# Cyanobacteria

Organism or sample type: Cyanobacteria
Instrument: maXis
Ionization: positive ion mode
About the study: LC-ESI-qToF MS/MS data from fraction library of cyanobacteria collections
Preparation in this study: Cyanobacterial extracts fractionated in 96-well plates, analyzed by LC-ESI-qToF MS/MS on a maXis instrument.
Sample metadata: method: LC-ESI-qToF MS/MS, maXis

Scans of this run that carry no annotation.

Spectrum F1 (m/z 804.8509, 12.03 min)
- 72.076|51
- 146.117|1000
- 147.120|160
- 158.962|88
- 226.950|341
- 242.276|53
- 254.255|61
- 268.949|65
- 294.933|113
- 362.925|94
- 378.259|57
- 401.195|52
- 420.824|55
- 430.919|187
- 431.052|52
- 439.143|51
- 441.356|51
- 452.355|57
- 472.308|62
- 498.910|81
- 498.994|65
- 566.882|58
- 567.381|52
- 567.902|71
- 634.877|155
- 636.897|55
- 772.915|56
- 800.818|56

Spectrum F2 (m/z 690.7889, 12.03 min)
- 158.957|45
- 226.952|41
- 281.906|58
- 352.901|67
- 353.801|48
- 357.133|50
- 404.991|64
- 420.878|55
- 420.940|47
- 430.922|56
- 436.486|67
- 520.575|34
- 547.249|66
- 555.952|54
- 557.756|51
- 610.403|47
- 620.020|48
- 686.440|202
- 686.928|54
- 687.441|1000
- 688.443|370
- 690.788|183

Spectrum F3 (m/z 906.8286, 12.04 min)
- 158.967|143
- 210.151|134
- 226.920|75
- 226.951|1000
- 227.958|145
- 236.083|88
- 294.935|152
- 312.170|79
- 322.316|73
- 336.939|79
- 362.928|136
- 410.343|79
- 430.911|234
- 494.562|91
- 498.903|162
- 566.890|116
- 607.466|88
- 634.875|200
- 702.866|232
- 703.872|89
- 726.633|75
- 770.846|316
- 804.836|84
- 838.854|75
- 839.852|118
- 857.575|79
- 880.155|79
- 903.555|91

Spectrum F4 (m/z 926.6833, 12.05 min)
- 210.154|82
- 216.920|74
- 226.952|225
- 244.138|87
- 262.140|252
- 270.167|69
- 294.946|106
- 362.192|129
- 430.913|126
- 473.926|86
- 477.255|72
- 490.293|121
- 502.494|74
- 511.227|67
- 543.756|67
- 596.390|89
- 598.273|77
- 616.395|128
- 617.396|129
- 618.405|81
- 632.377|96
- 632.545|69
- 651.864|91
- 669.166|74
- 677.983|67
- 714.740|70
- 855.885|70
- 926.680|1000

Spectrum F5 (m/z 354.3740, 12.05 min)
- 226.950|74
- 298.309|50
- 315.001|63
- 331.818|66
- 337.359|56
- 339.864|66
- 352.355|41
- 354.372|1000

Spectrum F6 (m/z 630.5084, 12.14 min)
- 135.086|90
- 140.102|233
- 158.117|192
- 158.964|432
- 160.969|92
- 195.172|104
- 223.054|96
- 226.951|816
- 268.205|100
- 294.939|227
- 296.949|100
- 350.162|94
- 352.287|250
- 353.184|92
- 362.926|824
- 374.269|769
- 375.268|270
- 430.914|1000
- 498.898|290
- 498.940|172
- 531.528|96
- 560.514|139
- 585.530|100
- 600.374|98
- 626.614|115
- 628.413|139
- 628.903|111
- 630.503|880

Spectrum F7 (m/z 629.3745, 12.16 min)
- 125.113|78
- 140.105|157
- 158.118|268
- 158.962|115
- 175.916|78
- 200.962|99
- 226.956|101
- 231.107|74
- 281.164|72
- 312.319|72
- 347.317|74
- 350.156|83
- 351.304|93
- 352.286|81
- 356.355|72
- 362.933|74
- 374.267|622
- 375.272|115
- 380.915|78
- 420.872|87
- 430.912|165
- 457.298|80
- 466.533|80
- 493.106|80
- 498.394|72
- 627.549|103
- 627.630|76
- 629.373|1000

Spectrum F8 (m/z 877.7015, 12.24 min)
- 100.110|36
- 156.139|63
- 200.163|28
- 210.149|971
- 211.151|198
- 224.170|22
- 226.952|108
- 228.159|100
- 268.965|21
- 291.167|21
- 322.307|21
- 350.306|268
- 351.314|96
- 352.309|42
- 450.353|79
- 450.404|26
- 451.358|35
- 497.590|28
- 577.455|1000
- 577.551|28
- 578.460|332
- 579.458|113
- 579.582|24
- 618.364|35
- 705.563|22
- 873.567|32
- 874.584|23
- 877.696|76

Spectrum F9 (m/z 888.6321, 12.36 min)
- 168.098|22
- 210.151|35
- 226.952|36
- 236.093|42
- 260.123|66
- 278.133|37
- 363.190|32
- 364.185|22
- 377.240|24
- 378.186|60
- 395.251|32
- 490.295|28
- 505.291|78
- 506.287|26
- 614.381|31
- 632.390|1000
- 633.391|350
- 634.397|92
- 635.404|21
- 888.630|379

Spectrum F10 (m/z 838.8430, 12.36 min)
- 78.023|62
- 107.966|147
- 146.002|68
- 160.977|74
- 226.952|1000
- 228.956|82
- 232.101|82
- 233.036|63
- 242.922|65
- 292.970|101
- 294.935|137
- 362.927|209
- 422.942|77
- 430.914|334
- 432.922|101
- 498.902|247
- 512.937|72
- 566.891|550
- 569.888|91
- 574.382|70
- 588.970|72
- 605.918|89
- 634.873|188
- 635.874|152
- 702.861|241
- 703.867|118
- 704.858|123
- 770.852|118

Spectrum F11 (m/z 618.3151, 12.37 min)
- 253.064|52
- 299.029|105
- 301.026|50
- 315.057|724
- 316.064|106
- 317.056|347
- 318.058|43
- 333.068|1000
- 334.073|105
- 335.068|323
- 336.066|66
- 341.206|48
- 430.930|44
- 521.226|796
- 522.228|350
- 523.225|325
- 524.228|283
- 562.247|63
- 562.302|50
- 563.262|53
- 564.254|69
- 577.287|716
- 578.289|205
- 579.289|291
- 580.297|107
- 581.285|45
- 616.591|58
- 618.309|65

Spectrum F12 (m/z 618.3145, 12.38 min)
- 191.140|102
- 254.072|70
- 254.286|57
- 271.070|59
- 287.104|55
- 289.101|63
- 297.104|92
- 301.017|62
- 315.057|1000
- 316.060|121
- 317.054|350
- 318.056|141
- 333.067|936
- 334.071|120
- 335.067|451
- 362.926|62
- 430.913|78
- 521.224|899
- 522.229|280
- 523.224|345
- 524.229|107
- 562.255|58
- 563.257|59
- 564.245|55
- 577.288|867
- 578.287|473
- 579.281|602
- 580.287|169

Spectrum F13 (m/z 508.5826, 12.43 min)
- 135.054|24
- 146.120|22
- 158.969|31
- 226.954|60
- 228.230|26
- 239.974|28
- 252.282|19
- 256.266|36
- 284.293|21
- 294.939|27
- 303.900|22
- 352.915|23
- 362.936|38
- 366.904|21
- 371.166|42
- 372.166|24
- 386.988|24
- 439.161|22
- 443.332|20
- 461.082|22
- 465.177|27
- 469.796|22
- 471.794|20
- 505.919|20
- 506.309|24
- 506.352|24
- 506.529|72
- 508.580|1000

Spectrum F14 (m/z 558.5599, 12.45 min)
- 158.962|118
- 182.188|72
- 216.924|212
- 226.950|227
- 230.927|76
- 242.103|70
- 283.324|78
- 284.918|115
- 285.069|78
- 301.178|74
- 330.851|78
- 352.900|184
- 354.801|80
- 354.895|140
- 357.901|80
- 362.937|132
- 420.887|60
- 422.405|91
- 460.372|76
- 489.252|72
- 512.462|72
- 526.332|72
- 555.351|128
- 555.591|66
- 555.842|83
- 556.337|80
- 556.556|128
- 558.559|1000

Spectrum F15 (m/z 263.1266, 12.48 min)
- 80.909|61
- 129.990|64
- 180.985|111
- 190.978|60
- 192.104|52
- 198.994|55
- 211.835|55
- 228.906|78
- 235.127|61
- 242.865|54
- 252.860|63
- 261.130|1000
- 263.127|746
